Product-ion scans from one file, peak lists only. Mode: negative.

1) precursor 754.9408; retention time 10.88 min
59.0138  33% | 192.9585  34% | 217.0031  33% | 334.9771  64% | 350.9476  36% | 466.9164  100% | 492.9662  37% | 508.9327  35% | 548.9188  40% | 612.9091  55%

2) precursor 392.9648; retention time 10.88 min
59.0139  19% | 152.9437  7% | 174.9926  13% | 217.0032  100% | 219.9778  3% | 308.9271  3% | 310.9340  8% | 311.1690  3%

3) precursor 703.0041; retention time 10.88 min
217.0030  71% | 374.9922  100% | 456.9955  12% | 538.9982  2%

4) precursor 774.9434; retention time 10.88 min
59.0139  10% | 116.9725  11% | 141.0172  13% | 176.9884  7% | 217.0031  12% | 294.9625  98% | 334.9768  20% | 452.9520  67% | 610.9401  100% | 692.9448  16%

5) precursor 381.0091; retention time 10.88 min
59.0139  9% | 174.9926  6% | 217.0031  100% | 299.0063  4%

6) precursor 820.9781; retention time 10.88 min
59.0139  5% | 63.8863  2% | 141.0170  6% | 176.9880  11% | 217.0030  7% | 334.9773  100% | 374.9924  3% | 492.9664  87% | 574.9692  53% | 656.9741  10%

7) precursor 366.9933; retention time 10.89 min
51.0471  6% | 59.0139  12% | 105.0081  6% | 174.9926  9% | 202.9878  100% | 203.0224  30% | 217.0031  70% | 284.9907  7% | 285.0282  7% | 324.8987  7%

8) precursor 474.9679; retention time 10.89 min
59.0139  14% | 152.9440  16% | 174.9926  6% | 176.9886  7% | 192.9586  4% | 217.0032  100% | 310.9349  30% | 334.9772  8% | 350.9387  3% | 392.9292  5%

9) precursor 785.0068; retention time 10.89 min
59.0138  4% | 141.0169  5% | 217.0030  50% | 299.0060  2% | 310.9326  2% | 374.9921  100% | 456.9950  20% | 538.9974  7%

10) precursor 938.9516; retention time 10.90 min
59.0138  15% | 116.9724  9% | 141.0170  22% | 217.0032  16% | 294.9625  44% | 334.9767  14% | 374.9926  9% | 452.9515  58% | 610.9402  100% | 692.9413  48%

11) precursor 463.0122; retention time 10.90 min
59.0139  4% | 174.9926  3% | 217.0031  100% | 299.0063  16%

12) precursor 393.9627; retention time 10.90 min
59.0139  26% | 174.9926  13% | 217.0032  100% | 218.0063  9% | 311.9367  3%

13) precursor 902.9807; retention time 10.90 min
59.0138  9% | 63.8862  2% | 116.9726  3% | 141.0167  11% | 176.9884  8% | 217.0032  9% | 334.9772  100% | 492.9662  75% | 574.9694  50% | 656.9736  15%

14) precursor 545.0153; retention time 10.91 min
59.0140  2% | 174.9927  2% | 217.0032  100% | 299.0064  23% | 381.0098  5%

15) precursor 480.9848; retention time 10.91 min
59.0138  52% | 141.0169  41% | 152.9438  57% | 152.9959  49% | 217.0030  75% | 234.9470  43% | 234.9757  100% | 255.2321  23% | 256.2361  26% | 316.9496  52%

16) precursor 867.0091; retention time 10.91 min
59.0139  14% | 116.9726  5% | 141.0170  14% | 217.0029  58% | 299.0068  3% | 303.2326  4% | 374.9921  100% | 456.9961  21% | 538.9958  11% | 620.9503  4%

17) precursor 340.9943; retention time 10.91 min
59.0139  4% | 134.9778  3% | 176.9883  100% | 217.0031  6% | 258.9913  15%

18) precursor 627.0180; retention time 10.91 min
59.0139  2% | 217.0029  100% | 299.0060  29% | 381.0091  10%

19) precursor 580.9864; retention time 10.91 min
176.9883  22% | 217.0032  6% | 334.9776  100% | 416.9813  15%

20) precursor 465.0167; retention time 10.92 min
55.9150  6% | 57.9300  6% | 61.9884  38% | 108.0846  6% | 191.0319  6% | 217.0030  12% | 219.9778  100% | 289.0282  5% | 301.9807  14% | 332.8152  5%

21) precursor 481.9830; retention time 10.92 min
59.0139  45% | 141.0171  53% | 152.9960  9% | 153.9996  5% | 191.9842  10% | 217.0035  11% | 219.9776  7% | 234.9762  6% | 235.9738  100% | 317.9772  15%

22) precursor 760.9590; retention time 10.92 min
59.0138  36% | 141.0170  52% | 192.9587  55% | 217.0027  58% | 334.9771  100% | 350.9440  82% | 374.9921  82% | 390.9301  43% | 432.9422  55% | 514.9471  51%

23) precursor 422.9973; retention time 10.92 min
176.9882  100% | 217.0031  10% | 258.9913  38% | 340.9946  10%

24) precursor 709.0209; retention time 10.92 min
141.0170  3% | 217.0030  100% | 299.0060  51% | 381.0091  26% | 463.0119  7%

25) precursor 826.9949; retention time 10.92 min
59.0139  13% | 116.9726  9% | 118.9694  3% | 141.0169  11% | 176.9888  6% | 217.0034  4% | 334.9771  100% | 416.9793  25% | 498.9830  33% | 580.9844  7%

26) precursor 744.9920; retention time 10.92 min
59.0138  7% | 116.9724  3% | 141.0169  9% | 176.9881  11% | 217.0025  4% | 281.2486  7% | 334.9772  100% | 416.9803  22% | 498.9830  27% | 580.9849  3%

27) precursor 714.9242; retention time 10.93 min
59.0138  45% | 141.0170  100% | 217.0031  79% | 310.9330  53% | 374.9924  81% | 426.9013  73% | 468.9161  68% | 490.8940  46% | 550.9195  57% | 572.8970  40%

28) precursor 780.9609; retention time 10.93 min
59.0139  12% | 116.9724  7% | 141.0171  13% | 217.0030  8% | 294.9623  76% | 334.9774  6% | 376.9955  4% | 452.9516  100% | 534.9534  48% | 616.9557  28%

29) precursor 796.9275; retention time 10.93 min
59.0139  64% | 141.0169  100% | 217.0031  61% | 310.9332  84% | 334.9772  72% | 374.9929  78% | 426.9004  88% | 468.9186  90% | 490.8937  79% | 572.8982  66%

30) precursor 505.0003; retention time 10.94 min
59.0139  3% | 141.0170  3% | 176.9882  100% | 217.0031  14% | 258.9912  61% | 340.9944  40% | 422.9985  3%

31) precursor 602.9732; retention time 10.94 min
59.0139  30% | 141.0170  25% | 176.9883  34% | 192.9585  100% | 217.0030  86% | 258.9917  23% | 274.9518  49% | 340.9945  28% | 356.9557  51% | 438.9609  25%

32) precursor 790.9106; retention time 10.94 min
59.0139  15% | 141.0171  24% | 217.0030  100% | 294.9620  11% | 299.0060  42% | 310.9326  15% | 381.0092  25% | 566.8802  19% | 626.9133  13% | 648.8843  11%

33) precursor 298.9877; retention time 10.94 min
92.9280  1% | 96.9601  43% | 179.0384  39% | 298.9877  100%

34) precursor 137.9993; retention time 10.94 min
96.9600  100% | 137.9993  36%

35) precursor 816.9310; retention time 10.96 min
59.0138  53% | 116.9725  23% | 141.0169  61% | 254.9479  21% | 279.2330  24% | 294.9628  14% | 334.9775  27% | 412.9368  72% | 570.9231  100% | 652.9217  48%

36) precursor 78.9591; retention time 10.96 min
60.9184  1% | 75.9971  1% | 78.9592  100%

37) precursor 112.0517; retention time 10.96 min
68.0017  1% | 112.0517  100%

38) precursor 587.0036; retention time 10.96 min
59.0139  10% | 141.0171  9% | 176.9882  100% | 217.0031  14% | 258.9913  73% | 340.9945  63% | 422.9981  16% | 484.8709  3%

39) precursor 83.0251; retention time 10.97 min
68.0017  1% | 83.0251  100%

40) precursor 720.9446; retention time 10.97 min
59.0139  34% | 116.9727  29% | 141.0170  35% | 217.0029  56% | 294.9626  52% | 310.9346  95% | 334.9772  99% | 392.9282  73% | 474.9351  100% | 556.9357  39%

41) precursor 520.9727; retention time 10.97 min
176.9883  34% | 192.9587  100% | 210.9596  15% | 217.0034  82% | 258.9920  19% | 274.9495  65% | 299.0064  11% | 340.9955  11% | 356.9554  56% | 438.9600  10%

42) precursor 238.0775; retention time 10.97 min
59.0138  1% | 61.9884  1% | 96.9602  24% | 195.9823  3% | 238.0777  100%

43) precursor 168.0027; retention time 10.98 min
61.9884  81% | 83.0252  100% | 168.0036  3%

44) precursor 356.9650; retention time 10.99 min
59.0139  4% | 116.9725  2% | 176.9885  6% | 192.9586  100% | 210.9592  9% | 217.0030  17% | 274.9296  6% | 274.9511  5%

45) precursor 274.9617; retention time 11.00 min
116.9286  15% | 150.9479  5% | 192.9585  100% | 210.9593  3% | 214.8966  5% | 217.0029  3%

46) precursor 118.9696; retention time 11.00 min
59.0139  100% | 61.9885  56% | 100.9262  77% | 101.9243  66%

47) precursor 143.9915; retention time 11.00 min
61.9884  100%

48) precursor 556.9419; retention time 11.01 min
59.0139  15% | 152.9438  21% | 176.9883  20% | 217.0031  100% | 294.9631  13% | 299.0063  9% | 310.9349  96% | 334.9774  42% | 392.9315  30% | 474.9319  14%

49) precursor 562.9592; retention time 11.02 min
59.0140  17% | 141.0173  26% | 152.9438  62% | 176.9884  32% | 192.9589  16% | 217.0028  62% | 234.9474  94% | 258.9908  18% | 316.9506  100% | 398.9569  44%

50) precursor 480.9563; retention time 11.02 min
59.0139  15% | 141.0173  13% | 152.9438  86% | 176.9883  38% | 192.9584  21% | 217.0032  41% | 234.9470  96% | 234.9754  38% | 256.2365  14% | 316.9502  100%

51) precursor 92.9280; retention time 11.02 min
92.9281  100%

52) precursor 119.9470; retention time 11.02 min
61.9884  100% | 119.9471  27%

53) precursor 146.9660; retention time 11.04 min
61.9883  100% | 146.9660  11%

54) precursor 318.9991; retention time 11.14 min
59.0138  27% | 154.9408  100% | 161.0107  92% | 176.9882  40% | 194.9814  15% | 217.0028  12% | 236.9437  13% | 236.9715  11% | 236.9925  28% | 318.9997  32%

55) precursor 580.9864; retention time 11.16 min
176.9883  23% | 217.0031  5% | 334.9775  100% | 416.9811  18% | 498.9860  3%

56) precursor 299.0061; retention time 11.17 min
59.0139  19% | 174.9926  13% | 217.0031  100%

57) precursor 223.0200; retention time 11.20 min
59.0139  100% | 141.0171  92%

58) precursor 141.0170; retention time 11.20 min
59.0138  100% | 141.0170  8%

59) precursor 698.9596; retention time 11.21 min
59.0139  13% | 116.9725  4% | 141.0169  10% | 176.9886  4% | 294.9621  89% | 310.9232  3% | 334.9767  7% | 452.9514  100% | 534.9532  48% | 616.9570  6%

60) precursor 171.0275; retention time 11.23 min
78.9592  3% | 89.0245  100% | 127.0769  3% | 127.1131  3% | 171.0278  3%
